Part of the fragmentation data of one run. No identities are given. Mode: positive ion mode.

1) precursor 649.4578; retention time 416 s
<peaks>
MZ 113.061 INT 13
MZ 123.041 INT 13
MZ 123.084 INT 11
MZ 133.086 INT 17
MZ 137.059 INT 13
MZ 169.087 INT 10
MZ 179.070 INT 12
MZ 181.084 INT 10
MZ 237.110 INT 8
MZ 253.149 INT 9
MZ 256.126 INT 12
MZ 293.177 INT 8
MZ 309.171 INT 8
MZ 311.150 INT 13
MZ 337.107 INT 109
MZ 338.109 INT 20
MZ 341.160 INT 9
MZ 365.140 INT 34
MZ 366.150 INT 11
MZ 419.186 INT 14
MZ 647.430 INT 10
MZ 649.457 INT 999
</peaks>

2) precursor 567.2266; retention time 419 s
<peaks>
MZ 89.061 INT 16
MZ 123.043 INT 20
MZ 133.089 INT 16
MZ 137.059 INT 19
MZ 144.079 INT 16
MZ 157.022 INT 18
MZ 177.117 INT 16
MZ 179.073 INT 11
MZ 195.098 INT 12
MZ 233.081 INT 43
MZ 251.128 INT 15
MZ 323.116 INT 13
MZ 333.193 INT 11
MZ 337.108 INT 19
MZ 347.115 INT 229
MZ 348.118 INT 66
MZ 445.189 INT 170
MZ 446.192 INT 37
MZ 447.199 INT 11
MZ 563.865 INT 23
MZ 564.357 INT 13
MZ 567.227 INT 999
</peaks>

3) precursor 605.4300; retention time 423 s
<peaks>
MZ 89.062 INT 21
MZ 97.067 INT 26
MZ 121.103 INT 21
MZ 123.042 INT 63
MZ 133.085 INT 21
MZ 149.061 INT 25
MZ 171.033 INT 31
MZ 179.068 INT 24
MZ 181.088 INT 41
MZ 197.081 INT 30
MZ 209.080 INT 29
MZ 295.120 INT 21
MZ 309.143 INT 24
MZ 311.152 INT 20
MZ 329.163 INT 24
MZ 337.107 INT 35
MZ 341.308 INT 22
MZ 342.314 INT 41
MZ 365.142 INT 33
MZ 602.219 INT 92
MZ 603.211 INT 35
MZ 605.432 INT 999
</peaks>

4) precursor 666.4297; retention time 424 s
<peaks>
MZ 89.063 INT 32
MZ 124.082 INT 19
MZ 133.087 INT 87
MZ 144.078 INT 28
MZ 166.091 INT 47
MZ 177.114 INT 35
MZ 181.085 INT 22
MZ 184.076 INT 20
MZ 195.100 INT 20
MZ 251.125 INT 20
MZ 323.150 INT 23
MZ 333.191 INT 26
MZ 353.200 INT 18
MZ 365.140 INT 46
MZ 366.142 INT 18
MZ 663.346 INT 18
MZ 663.472 INT 606
MZ 663.917 INT 49
MZ 664.427 INT 47
MZ 664.479 INT 239
MZ 664.917 INT 18
MZ 666.423 INT 999
</peaks>

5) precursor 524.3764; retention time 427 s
<peaks>
MZ 86.099 INT 31
MZ 88.041 INT 19
MZ 98.985 INT 14
MZ 104.108 INT 204
MZ 121.064 INT 21
MZ 123.044 INT 18
MZ 125.001 INT 78
MZ 133.088 INT 27
MZ 155.013 INT 46
MZ 165.055 INT 16
MZ 184.075 INT 999
MZ 185.079 INT 71
MZ 186.081 INT 14
MZ 209.081 INT 15
MZ 258.114 INT 29
MZ 341.310 INT 287
MZ 342.312 INT 62
MZ 354.301 INT 17
MZ 506.365 INT 35
MZ 507.369 INT 19
MZ 521.333 INT 22
MZ 524.378 INT 162
</peaks>

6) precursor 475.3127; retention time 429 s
<peaks>
MZ 89.062 INT 114
MZ 95.087 INT 83
MZ 112.029 INT 55
MZ 123.043 INT 67
MZ 123.080 INT 66
MZ 131.002 INT 59
MZ 133.091 INT 104
MZ 137.098 INT 56
MZ 177.113 INT 108
MZ 189.044 INT 52
MZ 255.126 INT 58
MZ 267.054 INT 51
MZ 285.176 INT 71
MZ 303.190 INT 115
MZ 304.187 INT 52
MZ 322.234 INT 58
MZ 359.214 INT 69
MZ 377.223 INT 95
MZ 472.300 INT 346
MZ 472.804 INT 172
MZ 473.350 INT 714
MZ 475.312 INT 999
</peaks>

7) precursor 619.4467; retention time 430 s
<peaks>
MZ 287.952 INT 11
MZ 289.945 INT 13
MZ 290.929 INT 12
MZ 291.941 INT 12
MZ 329.963 INT 9
MZ 331.957 INT 40
MZ 333.952 INT 10
MZ 351.965 INT 32
MZ 352.947 INT 10
MZ 373.967 INT 11
MZ 393.976 INT 61
MZ 413.983 INT 36
MZ 415.976 INT 36
MZ 455.992 INT 48
MZ 457.986 INT 14
MZ 475.998 INT 58
MZ 477.994 INT 107
MZ 478.996 INT 11
MZ 540.012 INT 266
MZ 541.014 INT 19
MZ 558.023 INT 90
MZ 619.447 INT 999
</peaks>

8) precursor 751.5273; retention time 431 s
<peaks>
MZ 751.527 INT 999
</peaks>

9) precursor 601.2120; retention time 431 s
<peaks>
MZ 89.061 INT 26
MZ 121.064 INT 18
MZ 123.043 INT 15
MZ 133.089 INT 22
MZ 157.019 INT 24
MZ 165.050 INT 15
MZ 233.081 INT 322
MZ 233.195 INT 15
MZ 234.084 INT 42
MZ 235.092 INT 16
MZ 277.217 INT 18
MZ 311.149 INT 15
MZ 313.159 INT 39
MZ 314.157 INT 18
MZ 341.310 INT 74
MZ 342.312 INT 25
MZ 381.099 INT 274
MZ 382.103 INT 71
MZ 383.112 INT 17
MZ 479.172 INT 153
MZ 480.180 INT 17
MZ 601.211 INT 999
</peaks>

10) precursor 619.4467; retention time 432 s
<peaks>
MZ 125.994 INT 10
MZ 274.935 INT 9
MZ 287.950 INT 9
MZ 289.947 INT 12
MZ 291.940 INT 10
MZ 331.959 INT 25
MZ 333.955 INT 8
MZ 351.964 INT 18
MZ 353.960 INT 9
MZ 373.970 INT 8
MZ 393.975 INT 48
MZ 413.981 INT 31
MZ 415.979 INT 31
MZ 455.992 INT 49
MZ 457.989 INT 12
MZ 476.000 INT 48
MZ 477.996 INT 86
MZ 478.993 INT 9
MZ 540.012 INT 205
MZ 541.014 INT 17
MZ 558.024 INT 69
MZ 619.446 INT 999
</peaks>

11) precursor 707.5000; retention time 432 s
<peaks>
MZ 365.139 INT 9
MZ 707.500 INT 999
</peaks>

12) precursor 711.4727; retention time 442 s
<peaks>
MZ 89.061 INT 6
MZ 113.060 INT 8
MZ 123.043 INT 15
MZ 133.088 INT 9
MZ 157.019 INT 7
MZ 175.032 INT 7
MZ 179.069 INT 6
MZ 193.083 INT 7
MZ 197.076 INT 7
MZ 209.083 INT 14
MZ 253.107 INT 9
MZ 271.124 INT 6
MZ 295.155 INT 6
MZ 355.288 INT 10
MZ 365.141 INT 16
MZ 366.138 INT 7
MZ 369.190 INT 6
MZ 397.193 INT 7
MZ 707.502 INT 34
MZ 708.503 INT 193
MZ 709.506 INT 59
MZ 711.474 INT 999
</peaks>

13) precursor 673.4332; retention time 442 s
<peaks>
MZ 89.062 INT 69
MZ 123.044 INT 40
MZ 133.087 INT 108
MZ 137.060 INT 29
MZ 144.078 INT 21
MZ 165.053 INT 22
MZ 166.096 INT 26
MZ 177.115 INT 38
MZ 193.086 INT 22
MZ 221.142 INT 23
MZ 237.112 INT 22
MZ 239.097 INT 19
MZ 255.124 INT 27
MZ 267.121 INT 22
MZ 337.112 INT 25
MZ 355.281 INT 23
MZ 365.136 INT 37
MZ 369.188 INT 19
MZ 377.220 INT 36
MZ 670.420 INT 49
MZ 670.926 INT 26
MZ 673.432 INT 999
</peaks>

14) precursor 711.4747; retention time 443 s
<peaks>
MZ 89.061 INT 10
MZ 121.065 INT 7
MZ 123.043 INT 28
MZ 123.082 INT 7
MZ 177.093 INT 9
MZ 181.084 INT 10
MZ 209.081 INT 16
MZ 223.095 INT 12
MZ 235.126 INT 8
MZ 237.112 INT 18
MZ 251.092 INT 7
MZ 253.109 INT 8
MZ 337.109 INT 13
MZ 365.142 INT 12
MZ 366.141 INT 7
MZ 385.186 INT 12
MZ 397.189 INT 11
MZ 528.340 INT 10
MZ 707.497 INT 27
MZ 708.503 INT 180
MZ 709.510 INT 54
MZ 711.475 INT 999
</peaks>

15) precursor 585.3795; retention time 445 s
<peaks>
MZ 89.061 INT 71
MZ 121.064 INT 32
MZ 123.043 INT 36
MZ 123.080 INT 26
MZ 133.088 INT 68
MZ 134.089 INT 33
MZ 137.059 INT 41
MZ 144.077 INT 26
MZ 166.093 INT 25
MZ 177.116 INT 47
MZ 181.087 INT 32
MZ 193.088 INT 28
MZ 195.101 INT 25
MZ 197.080 INT 30
MZ 209.079 INT 30
MZ 253.107 INT 26
MZ 297.132 INT 27
MZ 337.107 INT 34
MZ 582.374 INT 93
MZ 582.868 INT 47
MZ 583.369 INT 47
MZ 585.378 INT 999
</peaks>

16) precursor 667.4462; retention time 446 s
<peaks>
MZ 109.067 INT 18
MZ 123.043 INT 46
MZ 133.089 INT 22
MZ 181.084 INT 32
MZ 197.082 INT 20
MZ 209.077 INT 17
MZ 211.095 INT 32
MZ 223.098 INT 17
MZ 233.189 INT 17
MZ 255.124 INT 15
MZ 323.148 INT 25
MZ 325.163 INT 22
MZ 327.143 INT 18
MZ 337.106 INT 30
MZ 339.150 INT 16
MZ 365.140 INT 24
MZ 366.147 INT 30
MZ 663.474 INT 16
MZ 664.477 INT 205
MZ 665.403 INT 23
MZ 665.479 INT 65
MZ 667.446 INT 999
</peaks>

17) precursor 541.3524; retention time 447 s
<peaks>
MZ 89.059 INT 64
MZ 123.043 INT 92
MZ 133.087 INT 79
MZ 137.058 INT 33
MZ 139.007 INT 33
MZ 157.019 INT 35
MZ 163.076 INT 37
MZ 169.087 INT 36
MZ 177.116 INT 39
MZ 209.080 INT 59
MZ 221.140 INT 33
MZ 223.097 INT 38
MZ 237.115 INT 48
MZ 289.165 INT 42
MZ 295.156 INT 36
MZ 309.138 INT 36
MZ 311.148 INT 40
MZ 333.200 INT 78
MZ 451.223 INT 38
MZ 538.349 INT 72
MZ 538.843 INT 51
MZ 541.350 INT 999
</peaks>

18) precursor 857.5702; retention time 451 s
<peaks>
MZ 121.066 INT 6
MZ 123.043 INT 11
MZ 133.085 INT 6
MZ 137.059 INT 7
MZ 157.019 INT 6
MZ 165.093 INT 8
MZ 193.084 INT 6
MZ 195.100 INT 6
MZ 197.080 INT 6
MZ 233.192 INT 10
MZ 277.218 INT 15
MZ 278.221 INT 8
MZ 425.224 INT 6
MZ 853.601 INT 15
MZ 854.597 INT 18
MZ 855.557 INT 11
MZ 857.570 INT 999
</peaks>

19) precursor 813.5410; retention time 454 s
<peaks>
MZ 123.042 INT 16
MZ 137.057 INT 12
MZ 179.069 INT 10
MZ 181.089 INT 9
MZ 184.076 INT 29
MZ 195.103 INT 14
MZ 197.079 INT 8
MZ 209.081 INT 8
MZ 211.094 INT 10
MZ 221.115 INT 9
MZ 251.124 INT 9
MZ 253.107 INT 10
MZ 267.119 INT 10
MZ 283.117 INT 10
MZ 323.149 INT 11
MZ 337.208 INT 10
MZ 341.163 INT 8
MZ 809.569 INT 8
MZ 810.575 INT 27
MZ 811.424 INT 9
MZ 811.577 INT 11
MZ 813.542 INT 999
</peaks>

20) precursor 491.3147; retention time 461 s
<peaks>
MZ 121.065 INT 45
MZ 123.042 INT 82
MZ 123.081 INT 44
MZ 123.119 INT 36
MZ 139.076 INT 51
MZ 165.091 INT 57
MZ 175.026 INT 45
MZ 197.080 INT 74
MZ 209.078 INT 67
MZ 233.195 INT 69
MZ 251.133 INT 44
MZ 271.155 INT 36
MZ 303.190 INT 46
MZ 317.177 INT 56
MZ 407.210 INT 75
MZ 451.236 INT 69
MZ 488.306 INT 148
MZ 488.371 INT 251
MZ 488.808 INT 155
MZ 489.313 INT 57
MZ 489.370 INT 84
MZ 491.313 INT 999
</peaks>

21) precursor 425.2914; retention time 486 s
<peaks>
MZ 109.102 INT 89
MZ 121.062 INT 67
MZ 123.045 INT 122
MZ 125.020 INT 44
MZ 163.072 INT 81
MZ 165.052 INT 50
MZ 181.085 INT 91
MZ 195.099 INT 57
MZ 197.077 INT 49
MZ 221.119 INT 58
MZ 223.097 INT 72
MZ 237.111 INT 54
MZ 293.139 INT 54
MZ 295.155 INT 87
MZ 423.234 INT 128
MZ 425.289 INT 999
</peaks>

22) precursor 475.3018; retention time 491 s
<peaks>
MZ 123.044 INT 68
MZ 123.082 INT 113
MZ 137.057 INT 54
MZ 165.094 INT 47
MZ 211.096 INT 57
MZ 251.049 INT 999
MZ 251.099 INT 41
MZ 252.052 INT 162
MZ 253.051 INT 43
MZ 255.125 INT 57
MZ 307.112 INT 860
MZ 308.114 INT 145
MZ 329.159 INT 43
MZ 363.175 INT 784
MZ 364.179 INT 258
</peaks>

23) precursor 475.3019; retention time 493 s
<peaks>
MZ 95.052 INT 69
MZ 113.060 INT 59
MZ 123.042 INT 196
MZ 139.076 INT 49
MZ 179.069 INT 66
MZ 181.089 INT 71
MZ 197.080 INT 163
MZ 209.080 INT 51
MZ 223.094 INT 73
MZ 249.103 INT 56
MZ 251.049 INT 953
MZ 252.051 INT 117
MZ 307.113 INT 999
MZ 308.116 INT 174
MZ 363.174 INT 843
MZ 364.177 INT 216
MZ 407.206 INT 50
MZ 419.240 INT 128
MZ 473.328 INT 61
</peaks>

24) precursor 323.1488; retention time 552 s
<peaks>
MZ 86.100 INT 485
MZ 93.070 INT 299
MZ 95.086 INT 348
MZ 99.045 INT 436
MZ 123.081 INT 274
MZ 139.077 INT 267
MZ 140.108 INT 345
MZ 193.084 INT 580
MZ 256.264 INT 366
MZ 284.298 INT 401
MZ 321.130 INT 267
MZ 323.149 INT 999
</peaks>

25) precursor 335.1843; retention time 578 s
<peaks>
MZ 93.070 INT 310
MZ 95.087 INT 282
MZ 97.102 INT 375
MZ 107.087 INT 346
MZ 109.066 INT 342
MZ 123.043 INT 389
MZ 123.082 INT 439
MZ 191.070 INT 407
MZ 277.145 INT 767
MZ 333.170 INT 432
MZ 333.205 INT 999
MZ 335.187 INT 881
</peaks>

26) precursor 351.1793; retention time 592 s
<peaks>
MZ 86.097 INT 519
MZ 109.065 INT 270
MZ 109.101 INT 316
MZ 121.064 INT 282
MZ 123.040 INT 568
MZ 123.080 INT 347
MZ 137.097 INT 426
MZ 156.140 INT 293
MZ 181.046 INT 270
MZ 181.087 INT 282
MZ 221.111 INT 295
MZ 223.093 INT 275
MZ 233.115 INT 275
MZ 237.111 INT 398
MZ 284.297 INT 696
MZ 291.126 INT 367
MZ 291.152 INT 434
MZ 293.136 INT 393
MZ 295.149 INT 298
MZ 349.163 INT 555
MZ 349.200 INT 763
MZ 351.180 INT 999
</peaks>

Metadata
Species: Homo sapiens
Instrument: maXis
Clinical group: preterm infant
Method: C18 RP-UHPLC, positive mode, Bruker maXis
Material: infant stool
Data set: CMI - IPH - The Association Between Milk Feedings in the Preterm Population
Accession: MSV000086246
